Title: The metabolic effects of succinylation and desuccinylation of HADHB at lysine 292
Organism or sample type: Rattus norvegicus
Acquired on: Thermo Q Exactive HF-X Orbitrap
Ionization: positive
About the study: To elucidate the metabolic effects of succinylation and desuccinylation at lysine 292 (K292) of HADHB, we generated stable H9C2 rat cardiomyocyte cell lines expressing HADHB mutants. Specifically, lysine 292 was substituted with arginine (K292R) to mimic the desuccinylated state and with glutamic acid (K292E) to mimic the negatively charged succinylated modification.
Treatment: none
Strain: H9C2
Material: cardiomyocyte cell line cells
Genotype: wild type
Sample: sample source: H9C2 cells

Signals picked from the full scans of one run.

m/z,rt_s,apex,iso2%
337.541,112,1.0e6,-
291.840,112,9.8e5,-
289.090,112,9.4e5,-
258.811,112,8.9e5,-
236.957,112,8.0e5,-
113.017,112,8.0e5,-
684.198,112,7.8e5,-
396.091,113,5.9e6,-
419.242,113,8.3e5,-
257.161,114,4.2e6,-
257.661,114,3.3e6,-
253.144,114,2.9e6,-
257.409,114,2.9e6,-
286.494,114,2.2e6,-
401.212,114,2.0e6,-
390.228,114,1.7e6,-
262.173,114,1.6e6,-
383.978,114,1.4e6,-
384.228,114,1.0e6,-
112.896,114,9.7e5,-
529.269,114,1.9e6,-
214.647,114,1.3e6,-
175.086,114,1.2e6,-
497.114,114,1.2e6,-
208.648,115,3.8e6,-
195.114,115,1.8e6,-
261.144,115,1.7e6,-
235.810,115,1.5e6,-
310.176,115,1.3e6,-
244.159,115,1.3e6,-
83.050,115,1.0e6,-
242.186,115,8.8e5,-
174.113,115,8.4e5,-
100.076,116,1.0e7,-
231.206,116,1.9e6,-
234.080,116,1.7e6,-
223.107,116,1.6e6,-
478.785,116,1.5e6,-
233.099,116,1.4e6,-
132.066,116,1.4e6,-
208.790,116,1.2e6,-
351.634,116,1.1e6,-
254.816,116,1.1e6,-
206.040,116,1.0e6,-
344.582,116,9.8e5,-
251.000,116,9.4e5,-
97.029,116,8.8e5,-
597.273,116,8.7e5,-
509.001,116,8.7e5,-
337.198,116,8.5e5,-
162.076,116,7.8e5,-
228.129,116,7.8e5,-
85.077,117,3.8e6,-
354.078,117,2.5e6,-
688.154,117,1.9e6,-
357.097,117,1.3e6,-
405.857,117,9.5e5,-
342.877,117,8.7e5,-
133.106,117,8.3e5,-
205.009,117,7.9e5,-
155.070,117,7.8e5,-
146.117,117,6.9e6,-
243.103,117,5.1e6,-
534.617,117,3.1e6,-
170.562,117,1.6e6,-
434.473,118,9.2e6,-
196.097,118,7.6e6,-
461.211,118,2.8e6,-
264.081,118,2.3e6,-
578.628,118,2.1e6,-
434.974,118,2.1e6,-
294.665,118,1.2e6,-
201.148,118,1.0e6,-
179.070,118,9.4e5,-
200.766,118,9.0e5,-
447.346,118,8.8e5,-
124.076,118,7.8e5,-
434.222,119,8.6e6,-
412.714,119,3.1e6,-
412.465,119,2.7e6,-
625.325,119,1.6e6,-
268.998,119,1.5e6,-
288.835,119,1.0e6,-
233.078,120,3.2e6,-
212.150,120,2.8e6,-
428.748,120,2.4e6,-
178.549,120,1.8e6,-
339.056,120,1.3e6,-
341.845,120,1.2e6,-
158.035,120,1.2e6,-
173.128,120,1.1e6,-
362.059,120,9.8e5,-
115.095,120,8.6e5,-
282.119,120,8.3e5,-
202.107,120,8.4e6,-
232.154,120,6.8e6,-
184.097,120,3.9e6,-
258.074,120,1.9e6,-
460.193,120,1.8e6,-
153.011,120,1.2e6,-
244.819,120,1.2e6,-
221.479,120,1.1e6,-
180.137,120,1.1e6,-
283.122,120,9.5e5,-
328.011,120,8.6e5,-
245.096,121,2.4e6,-
230.642,121,2.1e6,-
433.900,121,1.9e6,-
194.038,121,1.9e6,-
247.129,121,1.6e6,-
512.265,121,1.5e6,-
123.041,121,9.2e5,-
164.030,121,7.9e5,-
223.634,122,1.7e6,-
307.515,122,1.6e6,-
305.182,123,3.7e6,-
261.809,123,1.1e6,-
294.916,123,9.7e5,-
496.514,123,9.6e5,-
392.209,123,6.8e6,-
282.147,123,1.9e6,-
508.282,123,1.7e6,-
94.104,123,1.7e6,-
206.133,123,1.2e6,-
351.199,124,1.6e6,-
323.201,124,1.0e6,-
309.663,125,2.5e6,-
248.154,125,1.4e6,-
496.015,125,1.3e6,-
496.264,125,1.2e6,-
307.172,125,1.0e6,-
292.103,126,3.7e6,-
740.356,126,2.9e6,-
186.467,126,2.0e6,-
543.191,126,1.7e6,-
645.271,126,1.5e6,-
295.165,126,1.0e6,-
267.146,126,9.5e5,-
294.978,126,7.8e5,-
516.228,126,8.6e6,-
274.092,126,5.9e6,-
390.219,126,3.8e6,-
578.303,126,2.7e6,-
407.227,126,2.4e6,-
354.536,126,2.3e6,-
260.158,126,1.7e6,-
444.581,126,1.5e6,-
298.498,126,1.3e6,-
233.150,126,1.2e6,-
233.830,126,8.0e5,-
260.481,127,3.6e6,-
392.147,127,2.9e6,-
186.137,127,1.6e6,-
316.835,127,1.5e6,-
391.233,128,7.0e6,-
197.460,128,1.5e6,-
349.516,128,1.1e6,-
527.216,128,8.4e5,-
535.200,128,8.2e5,-
716.306,129,5.7e6,-
203.139,129,4.0e6,-
279.196,129,2.8e6,-
504.265,129,2.2e6,-
336.514,129,2.1e6,-
426.250,129,1.5e6,-
472.156,129,1.4e6,-
370.866,129,1.0e6,-
299.061,129,8.5e5,-
346.545,129,2.7e6,-
223.021,129,2.3e6,-
425.999,129,1.5e6,-
300.671,129,1.3e6,-
318.439,129,1.2e6,-
373.244,129,1.1e6,-
196.120,129,1.1e6,-
282.119,129,1.1e6,-
102.111,129,8.3e5,-
102.120,129,8.1e5,-
539.292,130,4.1e6,-
168.064,130,3.9e6,-
114.055,130,3.5e6,-
274.175,130,2.4e6,-
539.957,131,2.0e6,-
202.969,131,9.8e5,-
339.201,131,9.5e5,-
86.060,132,6.9e6,-
84.045,132,5.2e6,-
146.081,132,5.0e6,-
265.170,132,4.6e6,-
275.856,132,2.8e6,-
196.004,132,1.8e6,-
94.074,132,1.2e6,-
96.045,132,1.1e6,-
149.079,132,7.8e6,-
98.513,132,7.8e6,-
173.079,132,7.6e6,-
254.092,132,5.3e6,-
134.090,132,3.5e6,-
229.155,132,3.3e6,-
297.083,132,3.0e6,-
247.114,132,2.2e6,-
233.636,132,1.7e6,-
255.814,132,1.6e6,-
172.073,132,1.4e6,-
339.664,132,1.2e6,-
158.986,132,1.1e6,-
136.106,133,9.2e6,-
419.249,133,7.4e6,-
137.113,133,7.2e6,-
147.099,133,6.5e6,-
190.084,133,3.4e6,-
279.685,133,2.3e6,-
95.080,133,2.0e6,-
162.110,133,1.5e6,-
119.080,133,1.3e6,-
98.981,133,1.2e6,-
248.085,133,1.2e6,-
206.992,133,1.1e6,-
262.177,133,9.9e5,-
414.220,134,7.1e6,-
149.112,134,6.7e6,-
123.097,134,6.3e6,-
121.084,134,5.9e6,-
81.521,134,5.8e6,-
174.085,134,5.6e6,-
270.136,134,5.1e6,-
157.084,134,4.4e6,-
439.717,134,2.9e6,-
208.116,134,2.6e6,-
133.084,134,2.3e6,-
536.798,134,2.3e6,-
115.054,134,2.2e6,-
120.076,134,2.0e6,-
135.100,134,1.9e6,-
231.104,134,1.8e6,-
118.073,134,1.4e6,-
265.672,134,1.4e6,-
130.065,135,5.1e6,-
143.073,135,4.4e6,-
117.058,135,3.8e6,-
376.705,135,3.2e6,-
409.187,135,2.3e6,-
435.268,135,2.1e6,-
357.805,135,2.0e6,-
327.682,135,1.8e6,-
187.065,135,1.2e6,-
132.081,135,9.9e6,-
170.060,135,9.4e6,-
249.061,135,3.5e6,-
290.515,135,2.5e6,-
142.065,135,2.3e6,-
160.076,135,2.0e6,-
119.069,135,1.9e6,-
355.070,135,1.6e6,-
467.604,135,1.3e6,-
295.165,135,1.0e6,-
350.955,136,2.5e6,-
253.636,136,2.3e6,-
332.692,136,1.9e6,-
327.845,136,1.8e6,-
151.005,136,1.7e6,-
108.045,136,1.4e6,-
165.113,136,1.3e6,-
357.603,136,1.2e6,-
376.551,137,3.6e6,-
379.536,137,9.6e5,-
89.507,138,6.8e6,-
217.462,138,4.0e6,-
350.705,138,3.7e6,-
536.299,138,3.0e6,-
187.095,138,2.8e6,-
379.425,138,1.7e6,-
179.091,138,1.2e6,-
213.983,138,1.1e6,-
401.252,138,5.1e6,-
231.170,138,4.3e6,-
201.072,138,4.1e6,-
247.166,138,1.7e6,-
419.316,138,1.2e6,-
410.106,139,5.2e6,-
112.076,139,3.3e6,-
327.511,139,3.1e6,-
474.291,139,2.8e6,-
152.995,139,1.5e6,-
121.029,139,1.4e6,-
357.692,139,1.4e6,-
251.000,139,1.0e6,-
339.201,139,8.5e5,-
529.275,140,7.8e6,-
484.744,140,7.3e6,-
529.777,140,2.4e6,-
272.826,140,2.1e6,-
705.369,140,1.7e6,-
163.141,140,1.1e6,-
520.140,140,1.1e6,-
83.086,140,8.9e5,-
281.113,140,8.7e5,-
102.059,140,8.6e5,-
567.292,140,7.9e6,-
91.055,140,7.0e6,-
141.010,140,5.7e6,-
244.012,140,3.4e6,-
241.074,140,1.8e6,-
251.173,140,1.5e6,-
476.254,140,1.5e6,-
85.077,140,1.3e6,-
246.008,140,1.0e6,-
200.788,140,1.0e6,-
106.066,140,9.5e5,-
178.042,140,8.8e5,-
155.039,140,8.5e5,-
157.122,140,8.0e5,-
307.585,140,7.9e5,-
529.027,141,9.3e6,-
708.356,141,9.0e6,-
277.105,141,8.0e6,-
261.144,141,7.7e6,-
708.108,141,6.1e6,-
567.488,141,2.9e6,-
705.026,141,2.7e6,-
142.086,141,2.4e6,-
444.283,141,2.2e6,-
428.236,141,2.1e6,-
260.161,141,2.1e6,-
222.029,141,2.0e6,-
137.015,141,2.0e6,-
545.330,141,1.8e6,-
343.198,141,1.7e6,-
292.692,141,1.4e6,-
143.007,141,1.4e6,-
206.040,141,1.2e6,-
153.035,141,1.2e6,-
611.183,141,1.2e6,-
127.087,141,1.2e6,-
171.138,141,1.1e6,-
226.097,141,1.0e6,-
121.101,141,9.7e5,-
85.065,141,9.3e5,-
612.182,141,9.2e5,-
593.157,141,8.4e5,-
213.110,141,7.8e5,-
80.050,142,9.1e6,-
272.178,142,3.2e6,-
97.992,142,2.3e6,-
351.213,142,1.9e6,-
331.196,142,1.7e6,-
359.266,142,1.1e6,-
80.948,142,1.1e6,-
245.141,142,1.1e6,-
135.081,142,9.0e5,-
83.050,142,9.0e5,-
320.167,143,7.0e6,-
564.295,143,5.8e6,-
331.002,143,2.7e6,-
369.205,143,1.9e6,-
302.144,143,1.3e6,-
82.066,143,8.0e5,-
264.181,143,3.1e6,-
353.200,143,2.7e6,-
494.945,143,2.6e6,-
678.604,143,2.3e6,-
333.868,143,1.9e6,-
350.696,143,1.8e6,-
256.849,143,1.5e6,-
502.296,143,1.1e6,-
100.040,143,9.4e5,-
494.714,144,6.9e6,-
293.183,144,3.6e6,-
730.168,144,2.1e6,-
521.672,144,1.9e6,-
676.332,144,1.7e6,-
153.011,144,8.2e5,-
151.061,144,7.7e5,-
497.276,145,4.4e6,-
175.034,145,3.6e6,-
347.136,145,1.7e6,-
251.665,145,1.5e6,-
470.171,145,1.3e6,-
413.985,145,1.2e6,-
228.663,145,1.1e6,-
360.189,145,1.1e6,-
210.009,145,9.0e5,-
150.058,145,7.8e5,-
513.937,146,6.0e6,-
381.526,146,4.9e6,-
271.157,146,4.6e6,-
362.690,146,2.9e6,-
428.746,146,2.0e6,-
365.587,146,1.4e6,-
923.370,146,1.1e6,-
423.226,146,1.1e6,-
197.128,146,9.9e5,-
96.922,146,9.3e5,-
650.822,146,9.1e5,-
84.081,146,1.0e7,-
901.395,146,7.1e6,-
284.649,146,5.2e6,-
244.658,146,4.9e6,-
451.200,146,3.2e6,-
333.546,146,2.4e6,-
